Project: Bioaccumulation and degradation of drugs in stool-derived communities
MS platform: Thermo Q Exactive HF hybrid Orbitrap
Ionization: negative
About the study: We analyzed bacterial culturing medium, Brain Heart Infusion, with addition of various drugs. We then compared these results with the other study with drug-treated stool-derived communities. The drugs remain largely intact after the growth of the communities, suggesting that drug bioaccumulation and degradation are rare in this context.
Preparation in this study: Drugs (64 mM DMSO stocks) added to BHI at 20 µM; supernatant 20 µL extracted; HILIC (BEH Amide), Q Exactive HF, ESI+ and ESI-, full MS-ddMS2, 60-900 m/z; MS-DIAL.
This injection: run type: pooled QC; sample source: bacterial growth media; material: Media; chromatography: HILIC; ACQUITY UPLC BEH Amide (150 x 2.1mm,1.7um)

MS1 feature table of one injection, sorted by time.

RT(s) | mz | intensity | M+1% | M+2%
176 | 467.035 | 9.4e5 | - | -
176 | 87.008 | 7.5e5 | - | -
176 | 300.049 | 5.6e5 | - | -
176 | 372.081 | 2.1e5 | - | -
176 | 270.157 | 2.0e5 | - | -
176 | 332.110 | 1.9e5 | - | -
176 | 218.067 | 1.9e5 | - | -
176 | 128.071 | 1.4e5 | - | -
177 | 274.105 | 1.0e6 | 12 | -
177 | 369.058 | 9.0e5 | - | -
177 | 433.158 | 7.4e5 | - | -
177 | 383.059 | 6.0e5 | - | -
177 | 133.033 | 5.6e5 | - | -
177 | 423.163 | 3.8e5 | - | -
177 | 330.071 | 2.8e5 | - | -
177 | 297.083 | 2.5e5 | - | -
177 | 248.078 | 2.1e5 | - | -
177 | 445.193 | 1.3e6 | 19 | -
177 | 246.073 | 1.3e6 | - | -
177 | 619.305 | 9.1e5 | - | -
177 | 268.055 | 6.7e5 | - | -
177 | 444.247 | 6.6e5 | - | -
177 | 673.269 | 6.1e5 | - | -
177 | 328.174 | 5.9e5 | - | -
177 | 180.148 | 5.9e5 | - | -
177 | 543.170 | 5.6e5 | - | -
177 | 362.121 | 4.7e5 | - | -
177 | 236.077 | 4.3e5 | - | -
177 | 673.318 | 3.5e5 | - | -
177 | 293.099 | 3.1e5 | - | -
177 | 262.105 | 2.9e5 | - | -
177 | 404.131 | 2.8e5 | - | -
177 | 251.115 | 2.4e5 | - | -
177 | 307.115 | 2.3e5 | - | -
177 | 368.157 | 2.3e5 | - | -
177 | 114.055 | 1.8e5 | - | -
177 | 469.278 | 1.5e6 | 25 | -
177 | 308.099 | 1.4e6 | 12 | -
177 | 393.222 | 1.4e6 | - | -
177 | 174.101 | 1.3e6 | - | -
177 | 188.067 | 1.2e6 | - | -
177 | 259.105 | 1.1e6 | - | -
177 | 345.214 | 1.0e6 | - | -
177 | 266.088 | 9.6e5 | - | -
177 | 156.077 | 8.4e5 | - | -
177 | 567.334 | 6.8e5 | - | -
177 | 155.059 | 6.6e5 | - | -
177 | 420.174 | 4.5e5 | - | -
177 | 505.179 | 4.4e5 | - | -
177 | 359.194 | 4.4e5 | - | -
177 | 93.045 | 4.2e5 | - | -
177 | 361.137 | 4.1e5 | - | -
177 | 250.093 | 3.3e5 | - | -
177 | 351.141 | 3.1e5 | - | -
177 | 379.136 | 3.0e5 | - | -
177 | 455.263 | 2.6e5 | - | -
177 | 531.279 | 2.5e5 | - | -
177 | 391.147 | 2.4e5 | - | -
177 | 137.035 | 2.3e5 | - | -
177 | 402.236 | 2.3e5 | - | -
177 | 128.959 | 1.9e5 | - | -
177 | 172.466 | 1.8e5 | - | -
177 | 346.137 | 1.8e5 | - | -
177 | 173.746 | 1.7e5 | - | -
177 | 386.241 | 1.4e5 | - | -
177 | 501.268 | 1.4e5 | - | -
178 | 373.209 | 1.5e6 | 17 | -
178 | 116.928 | 1.2e6 | - | -
178 | 242.151 | 1.1e6 | - | -
178 | 190.072 | 1.1e6 | - | -
178 | 215.067 | 1.0e6 | - | -
178 | 292.115 | 1.0e6 | - | -
178 | 115.920 | 8.0e5 | - | -
178 | 239.115 | 7.9e5 | - | -
178 | 325.162 | 6.3e5 | - | -
178 | 195.051 | 6.3e5 | - | -
178 | 289.115 | 5.6e5 | - | -
178 | 358.210 | 5.2e5 | - | -
178 | 472.205 | 4.9e5 | 67 | -
178 | 376.102 | 4.5e5 | - | -
178 | 61.987 | 4.1e5 | - | -
178 | 460.242 | 3.7e5 | - | -
178 | 331.126 | 3.7e5 | - | -
178 | 387.152 | 3.5e5 | - | -
178 | 367.136 | 3.4e5 | - | -
178 | 430.231 | 3.4e5 | - | -
178 | 317.110 | 3.2e5 | - | -
178 | 372.225 | 3.0e5 | - | -
178 | 110.072 | 2.8e5 | - | -
178 | 108.056 | 2.7e5 | - | -
178 | 420.235 | 2.7e5 | - | -
178 | 132.923 | 2.7e5 | - | -
178 | 165.040 | 2.5e5 | - | -
178 | 429.247 | 2.2e5 | - | -
178 | 349.137 | 2.2e5 | - | -
178 | 432.174 | 2.1e5 | - | -
178 | 375.152 | 1.9e5 | - | -
178 | 423.664 | 1.8e5 | - | -
178 | 498.233 | 1.8e5 | - | -
178 | 217.083 | 1.8e5 | - | -
178 | 367.173 | 1.7e5 | - | -
178 | 318.167 | 1.7e5 | - | -
178 | 432.246 | 1.6e5 | - | -
178 | 370.210 | 1.5e5 | - | -
178 | 135.029 | 1.4e5 | - | -
178 | 459.257 | 1.4e5 | - | -
178 | 293.048 | 1.3e5 | - | -
178 | 425.179 | 1.3e5 | - | -
178 | 390.164 | 1.3e5 | - | -
178 | 243.062 | 1.3e6 | - | -
178 | 211.083 | 1.3e6 | 9 | -
178 | 171.040 | 8.7e5 | - | -
178 | 287.173 | 8.6e5 | - | -
178 | 68.995 | 8.2e5 | - | -
178 | 162.040 | 6.9e5 | - | -
178 | 388.147 | 6.4e5 | - | -
178 | 290.099 | 6.2e5 | 17 | -
178 | 406.220 | 6.1e5 | 24 | -
178 | 337.125 | 5.9e5 | - | -
178 | 320.110 | 5.3e5 | - | -
178 | 492.294 | 4.8e5 | - | -
178 | 153.148 | 4.2e5 | - | -
178 | 516.279 | 3.6e5 | - | -
178 | 382.174 | 3.2e5 | - | -
178 | 326.147 | 3.1e5 | - | -
178 | 340.163 | 3.0e5 | - | -
178 | 276.084 | 2.6e5 | - | -
178 | 388.220 | 2.5e5 | - | -
178 | 305.018 | 2.5e5 | - | -
178 | 146.095 | 2.5e5 | - | -
178 | 248.089 | 2.5e5 | - | -
178 | 296.136 | 2.3e5 | - | -
178 | 485.201 | 2.1e5 | - | -
178 | 474.257 | 1.9e5 | - | -
178 | 473.273 | 1.9e5 | - | -
178 | 378.152 | 1.6e5 | - | -
178 | 428.227 | 1.4e5 | - | -
179 | 460.224 | 6.0e5 | - | -
179 | 245.089 | 3.1e5 | - | -
179 | 357.104 | 2.7e5 | - | -
179 | 444.174 | 2.5e5 | - | -
179 | 318.094 | 2.4e5 | - | -
179 | 814.795 | 2.3e5 | - | -
179 | 317.183 | 1.9e5 | - | -
179 | 314.055 | 1.9e5 | - | -
179 | 403.147 | 1.8e5 | - | -
179 | 419.143 | 1.7e5 | - | -
179 | 479.200 | 1.5e5 | - | -
179 | 283.105 | 1.5e6 | 10 | -
179 | 491.163 | 1.1e6 | - | -
179 | 282.121 | 1.1e6 | 12 | -
179 | 497.102 | 4.9e5 | - | -
179 | 365.120 | 3.0e5 | - | -
179 | 316.115 | 2.7e5 | - | -
179 | 395.131 | 2.0e5 | - | -
179 | 660.809 | 2.0e5 | 50 | -
179 | 306.094 | 1.8e5 | - | -
180 | 294.083 | 1.1e6 | 11 | -
180 | 245.125 | 9.6e5 | 11 | -
180 | 348.105 | 6.4e5 | - | -
180 | 519.158 | 4.0e5 | - | -
180 | 532.237 | 3.1e5 | - | -
180 | 418.158 | 1.4e5 | - | -
180 | 274.152 | 6.7e5 | 11 | -
180 | 345.178 | 4.7e5 | 16 | -
180 | 229.046 | 3.7e5 | - | -
180 | 224.067 | 3.1e5 | - | -
180 | 462.185 | 2.8e5 | - | -
180 | 242.078 | 2.5e5 | - | -
180 | 490.180 | 2.0e5 | - | -
180 | 312.131 | 1.9e5 | - | -
180 | 704.239 | 1.9e5 | - | -
180 | 681.179 | 1.9e5 | - | -
180 | 520.750 | 1.8e5 | 51 | -
180 | 191.004 | 1.4e5 | - | -
180 | 540.172 | 1.4e5 | - | -
180 | 201.051 | 5.8e5 | - | -
180 | 374.132 | 3.2e5 | - | -
180 | 404.142 | 3.2e5 | - | -
180 | 661.310 | 2.1e5 | 48 | -
180 | 414.284 | 1.8e5 | - | -
180 | 576.782 | 1.6e5 | - | -
180 | 336.042 | 1.6e5 | - | -
180 | 610.059 | 1.5e5 | - | -
180 | 487.252 | 1.3e5 | - | -
181 | 302.147 | 7.8e5 | - | -
181 | 230.126 | 6.9e5 | 8 | -
181 | 335.157 | 6.7e5 | 12 | -
181 | 317.147 | 4.7e5 | 17 | -
181 | 268.105 | 4.3e5 | - | -
181 | 87.008 | 3.5e5 | - | -
181 | 521.739 | 3.1e5 | 37 | -
181 | 217.119 | 2.9e5 | - | -
181 | 191.011 | 2.9e5 | - | -
181 | 304.526 | 2.4e5 | - | -
181 | 361.045 | 2.3e5 | - | -
181 | 269.089 | 6.6e5 | 13 | -
181 | 324.529 | 4.9e5 | 23 | -
181 | 161.093 | 2.7e5 | - | -
181 | 191.009 | 2.7e5 | - | -
